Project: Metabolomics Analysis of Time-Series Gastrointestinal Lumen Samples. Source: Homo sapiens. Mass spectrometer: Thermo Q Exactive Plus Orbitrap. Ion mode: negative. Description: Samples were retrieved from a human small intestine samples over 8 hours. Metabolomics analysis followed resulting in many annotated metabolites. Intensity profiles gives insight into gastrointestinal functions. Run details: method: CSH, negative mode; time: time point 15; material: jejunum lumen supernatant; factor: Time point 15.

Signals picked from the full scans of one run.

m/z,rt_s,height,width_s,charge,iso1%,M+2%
212.127,4,9.1e5,3,-,-,-
139.005,5,2.1e5,4,-,-,-
316.922,5,1.2e5,7,-,-,-
114.934,6,4.7e5,5,-,-,-
434.859,6,1.1e5,7,-,-,-
213.135,6,1.3e5,2,-,-,-
123.900,7,3.9e5,7,-,-,-
116.933,7,2.9e5,7,-,-,-
352.927,7,1.1e5,8,-,-,-
135.034,8,2.0e5,5,-,-,-
212.096,8,1.6e5,5,-,-,-
114.934,9,5.1e5,3,-,-,-
212.925,10,2.7e5,8,-,-,-
211.226,10,2.1e5,3,-,-,-
246.980,11,1.2e5,4,-,-,-
212.099,12,1.5e5,14,-,-,-
118.028,12,1.1e5,4,-,-,-
238.869,13,1.3e5,5,-,-,-
116.933,13,4.6e5,7,-,-,-
325.183,14,1.5e5,3,-,-,-
262.020,14,1.5e5,10,-,-,-
114.934,14,7.0e5,5,-,-,-
123.900,14,5.2e5,8,-,-,-
135.034,14,1.9e5,9,-,-,-
212.020,15,8.6e5,6,-,-,-
158.869,16,1.5e5,9,-,-,-
134.863,16,9.9e4,2,-,-,-
114.934,17,7.7e5,2,-,-,-
139.005,17,2.4e5,9,-,-,-
212.051,17,1.9e5,9,-,-,-
160.867,17,1.2e5,7,-,-,-
202.986,17,1.3e5,11,-,-,-
124.967,19,3.0e5,3,-,-,-
114.934,19,8.6e5,4,-,-,-
147.945,19,1.5e5,5,-,-,-
212.048,20,1.4e5,5,-,-,-
220.955,20,1.1e5,5,-,-,-
212.014,20,7.7e5,3,-,-,-
214.064,20,1.3e5,6,-,-,-
369.239,22,2.8e5,4,-,-,-
169.832,22,1.6e5,3,-,-,-
211.226,22,1.5e5,12,-,-,-
199.952,22,1.3e5,1,-,-,-
136.861,22,1.1e5,3,-,-,-
197.030,22,9.4e5,1,-,-,-
134.893,22,7.5e5,1,-,-,-
161.023,22,7.1e5,1,-,-,-
135.043,22,6.7e5,2,-,-,-
193.049,22,6.7e5,2,-,-,-
132.866,22,6.4e5,2,-,-,-
199.803,22,6.2e5,2,-,-,-
246.006,22,5.4e5,1,-,-,-
125.898,22,4.4e5,8,-,-,-
241.118,22,4.3e5,2,-,-,-
134.863,22,3.9e5,2,-,-,-
176.039,22,3.1e5,4,-,-,-
383.097,22,2.8e5,3,-,-,-
239.055,22,2.7e5,2,-,-,-
351.071,22,2.2e5,1,-,-,-
295.081,22,2.2e5,3,-,-,-
227.054,22,2.0e5,3,-,-,-
485.107,22,1.9e5,5,-,-,-
178.049,22,1.7e5,4,-,-,-
145.012,22,1.6e5,3,-,-,-
127.895,22,1.4e5,5,-,-,-
167.835,22,1.3e5,3,-,-,-
244.975,22,8.5e5,2,-,-,-
349.117,22,7.5e5,2,-,-,-
173.985,22,6.5e5,2,-,-,-
195.028,22,4.9e5,2,-,-,-
495.058,22,4.5e5,2,-,-,-
289.001,22,3.5e5,1,-,-,-
223.060,22,3.2e5,2,-,-,-
293.065,22,3.2e5,2,-,-,-
313.001,22,3.0e5,2,-,-,-
275.112,22,2.9e5,2,-,-,-
319.081,22,2.9e5,3,-,-,-
409.112,22,2.9e5,2,-,-,-
327.016,22,2.3e5,2,-,-,-
351.016,22,1.8e5,2,-,-,-
511.300,23,9.4e5,2,1,43,-
261.006,23,6.9e5,2,-,-,-
339.016,23,6.9e5,2,-,-,-
297.006,23,6.9e5,2,-,-,-
287.022,23,6.5e5,2,-,-,-
285.006,23,6.3e5,2,-,-,-
315.016,23,5.4e5,2,-,-,-
301.001,23,5.2e5,2,-,-,-
325.037,23,4.9e5,3,-,-,-
413.162,23,4.9e5,1,-,-,-
299.021,23,4.8e5,2,-,-,-
364.995,23,4.3e5,2,-,-,-
277.070,23,4.2e5,2,-,-,-
303.016,23,3.9e5,2,-,-,-
313.037,23,3.6e5,1,-,-,-
173.080,23,3.4e5,3,-,-,-
591.078,23,3.2e5,2,-,-,-
172.096,23,2.6e5,2,-,-,-
269.011,23,2.6e5,2,-,-,-
331.081,23,1.9e5,4,-,-,-
165.054,23,1.8e5,2,-,-,-
159.065,23,1.8e5,2,-,-,-
129.054,23,1.8e5,2,-,-,-
301.070,23,1.8e5,3,-,-,-
137.022,23,1.3e5,4,-,-,-
913.613,23,9.4e5,2,-,-,-
378.100,23,8.0e5,2,1,31,-
116.075,23,7.6e5,2,-,-,-
307.027,23,7.5e5,2,-,-,-
297.042,23,7.1e5,2,-,-,-
556.329,23,7.0e5,2,-,-,-
124.572,23,5.8e5,2,-,-,-
568.292,23,5.7e5,2,-,-,-
423.001,23,5.5e5,2,-,-,-
897.617,23,5.2e5,2,-,-,-
323.022,23,4.2e5,2,-,-,-
421.058,23,3.9e5,2,-,-,-
293.175,23,3.1e5,2,-,-,-
124.574,23,3.0e5,2,-,-,-
159.101,23,3.0e5,3,-,-,-
218.068,23,2.7e5,2,-,-,-
200.128,23,2.7e5,2,-,-,-
135.034,23,2.6e5,9,-,-,-
121.028,23,2.4e5,3,-,-,-
151.038,23,1.3e5,4,-,-,-
361.092,23,1.1e5,4,-,-,-
116.933,24,6.4e5,11,-,-,-
214.143,24,3.5e5,3,-,-,-
143.070,24,1.5e5,4,-,-,-
323.097,24,7.1e5,2,-,-,-
325.183,24,5.7e5,2,-,-,-
337.112,24,5.1e5,2,-,-,-
563.179,24,5.0e5,3,-,-,-
377.271,24,4.4e5,3,1,15,-
365.107,24,4.4e5,2,-,-,-
329.063,24,4.4e5,2,-,-,-
253.092,24,3.9e5,2,-,-,-
157.035,24,3.2e5,2,-,-,-
238.082,24,3.0e5,1,-,-,-
539.136,24,2.6e5,3,-,-,-
277.091,24,2.3e5,2,-,-,-
368.133,24,2.1e5,2,-,-,-
256.235,24,1.9e5,3,-,-,-
445.112,24,1.1e5,5,-,-,-
239.076,24,1.1e5,2,-,-,-
213.122,24,9.5e4,3,-,-,-
180.065,25,8.2e5,2,-,-,-
497.107,25,7.4e5,2,1,27,-
209.021,25,6.7e5,2,-,-,-
341.063,25,6.5e5,1,-,-,-
161.044,25,6.2e5,3,-,-,-
243.061,25,6.1e5,2,-,-,-
181.070,25,5.7e5,2,-,-,-
313.068,25,5.2e5,1,-,-,-
495.091,25,5.2e5,2,-,-,-
355.102,25,4.1e5,3,-,-,-
467.117,25,3.9e5,2,-,-,-
471.128,25,3.7e5,5,-,-,-
293.086,25,2.9e5,2,-,-,-
341.086,25,2.7e5,3,-,-,-
305.086,25,2.6e5,3,-,-,-
131.033,25,1.7e5,3,-,-,-
481.133,25,1.6e5,3,-,-,-
509.127,25,1.5e5,2,-,-,-
276.111,25,1.4e5,2,-,-,-
367.115,25,1.2e5,3,-,-,-
173.044,25,9.1e5,3,-,-,-
157.085,25,7.0e5,4,-,-,-
197.066,25,6.3e5,2,-,-,-
350.086,25,4.9e5,2,-,-,-
241.082,25,3.0e5,2,-,-,-
497.128,25,2.2e5,3,-,-,-
221.065,25,2.2e5,2,-,-,-
377.097,25,1.9e5,2,-,-,-
427.123,25,1.4e5,2,-,-,-
269.065,25,1.2e5,4,-,-,-
211.082,25,7.0e5,2,-,-,-
349.091,25,4.3e5,3,-,-,-
176.034,25,2.5e5,2,-,-,-
358.149,25,1.5e5,8,-,-,-
334.092,25,1.5e5,2,-,-,-
147.945,25,1.4e5,3,-,-,-
287.055,26,4.9e5,3,-,-,-
228.159,26,4.9e5,3,-,-,-
156.989,26,3.8e5,5,-,-,-
138.986,26,1.9e5,3,-,-,-
213.133,26,1.4e5,8,-,-,-
166.031,26,1.3e5,2,-,-,-
240.134,26,8.6e5,3,-,-,-
164.070,26,8.5e5,4,-,-,-
116.075,26,6.0e5,3,-,-,-
225.159,26,5.8e5,2,-,-,-
596.285,26,4.9e5,2,-,-,-
561.266,26,3.3e5,1,-,-,-
485.143,26,3.2e5,2,-,-,-
353.218,26,3.2e5,2,-,-,-
116.077,26,3.1e5,2,-,-,-
203.081,26,3.0e5,4,-,-,-
224.037,26,2.8e5,2,-,-,-
184.042,26,2.7e5,3,-,-,-
